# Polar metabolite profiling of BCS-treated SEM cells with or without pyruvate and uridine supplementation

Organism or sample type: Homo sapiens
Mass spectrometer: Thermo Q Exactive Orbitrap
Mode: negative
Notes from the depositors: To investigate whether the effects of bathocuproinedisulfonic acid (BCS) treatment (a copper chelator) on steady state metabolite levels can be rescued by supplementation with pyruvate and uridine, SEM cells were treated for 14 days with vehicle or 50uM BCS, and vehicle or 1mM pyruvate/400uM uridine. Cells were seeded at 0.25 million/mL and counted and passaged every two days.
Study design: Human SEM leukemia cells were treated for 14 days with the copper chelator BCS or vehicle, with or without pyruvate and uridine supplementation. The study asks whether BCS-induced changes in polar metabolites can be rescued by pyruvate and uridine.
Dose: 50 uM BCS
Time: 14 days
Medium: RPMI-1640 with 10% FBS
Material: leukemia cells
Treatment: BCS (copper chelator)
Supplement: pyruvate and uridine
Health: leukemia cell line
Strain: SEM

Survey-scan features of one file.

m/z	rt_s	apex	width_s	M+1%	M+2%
394.965	7	4.6e5	6	16	10
257.981	7	7.8e4	3	-	-
306.985	7	6.8e4	7	-	-
138.020	19	4.4e5	87	-	-
166.054	22	4.9e5	13	-	-
93.019	22	7.2e4	17	-	-
121.029	24	6.4e5	38	-	-
166.054	33	4.6e5	8	-	-
93.019	40	6.8e4	7	-	-
166.054	41	4.6e5	8	-	-
166.054	50	4.6e5	7	-	-
194.906	53	4.6e5	77	-	-
195.906	54	7.2e4	68	-	-
166.054	56	4.6e5	20	-	-
116.928	58	3.0e5	79	-	-
272.883	58	1.6e5	61	-	-
93.019	66	9.2e4	51	-	-
166.054	75	5.0e5	19	-	-
167.038	82	6.4e4	42	-	-
865.510	102	3.0e5	8	46	-
867.524	102	2.5e5	8	48	-
819.523	102	2.0e5	6	56	-
821.537	102	1.3e5	6	44	-
869.537	102	1.3e5	6	49	-
328.149	102	7.9e4	5	-	-
647.250	103	1.6e5	7	35	15
595.387	103	8.6e4	6	-	-
581.373	103	8.3e4	6	66	-
673.267	103	6.0e4	6	-	-
747.521	103	1.2e6	7	-	-
775.555	103	5.5e5	7	-	-
534.302	103	4.9e5	6	25	-
465.305	103	3.1e5	6	33	-
773.540	103	2.1e5	8	-	-
594.381	103	1.2e5	6	63	-
273.127	103	1.1e5	6	-	-
314.133	103	1.0e5	6	31	-
675.284	103	9.3e4	5	-	-
797.539	103	9.1e4	6	-	-
769.508	103	9.0e4	6	-	-
500.301	103	7.6e4	4	-	-
126.905	103	5.6e4	6	-	-
184.961	103	5.5e4	6	-	-
617.202	103	5.4e4	6	-	-
619.219	104	1.2e5	6	-	-
457.278	104	8.7e4	4	-	-
663.244	104	6.2e4	6	-	-
496.220	104	6.0e4	4	-	-
836.552	105	1.0e6	9	54	-
786.535	105	1.0e6	7	54	-
810.534	105	9.6e5	7	42	-
834.533	105	9.5e5	7	70	-
838.567	105	8.7e5	7	54	20
812.549	105	5.4e5	7	-	-
98.398	105	5.0e5	7	-	-
857.525	105	3.7e5	6	-	-
913.585	105	3.2e5	6	-	-
473.282	105	2.8e5	7	-	-
98.509	105	2.2e5	6	-	-
814.563	105	1.6e5	6	-	-
98.396	105	1.6e5	4	-	-
353.217	105	1.2e5	6	-	-
367.358	105	9.1e4	4	-	-
670.299	105	8.8e4	3	-	-
464.248	105	7.7e4	3	-	-
300.117	105	6.2e4	4	-	-
626.274	106	8.9e5	6	26	-
434.309	106	7.5e5	6	28	-
668.283	106	1.2e5	5	-	-
183.011	106	1.0e6	9	-	-
760.519	106	9.4e5	9	40	-
861.557	106	7.6e5	7	39	-
722.517	106	7.1e5	10	43	-
748.532	106	7.0e5	13	-	-
393.769	106	6.5e5	6	43	-
282.280	106	6.5e5	6	-	-
863.571	106	5.9e5	7	52	-
323.169	106	5.7e5	8	-	-
776.562	106	3.7e5	9	-	-
911.570	106	3.7e5	6	60	-
774.537	106	3.2e5	6	-	-
87.619	106	2.9e5	7	-	-
337.185	106	2.4e5	3	-	-
326.271	106	2.3e5	3	-	-
476.276	106	2.0e5	6	-	-
268.983	106	1.2e5	3	-	-
341.004	106	1.2e5	4	-	-
416.761	106	1.0e5	4	-	-
764.529	108	1.2e6	12	-	-
749.194	108	1.2e6	6	-	-
721.160	108	1.0e6	9	-	-
328.286	108	8.5e5	6	-	-
298.943	108	2.7e5	4	-	-
516.288	108	2.3e5	4	-	-
281.249	109	8.0e5	10	-	-
265.148	109	5.2e5	9	-	-
536.504	109	3.9e5	8	-	-
309.153	109	7.3e5	8	-	-
94.113	109	3.9e5	7	-	-
388.156	109	1.9e5	9	-	-
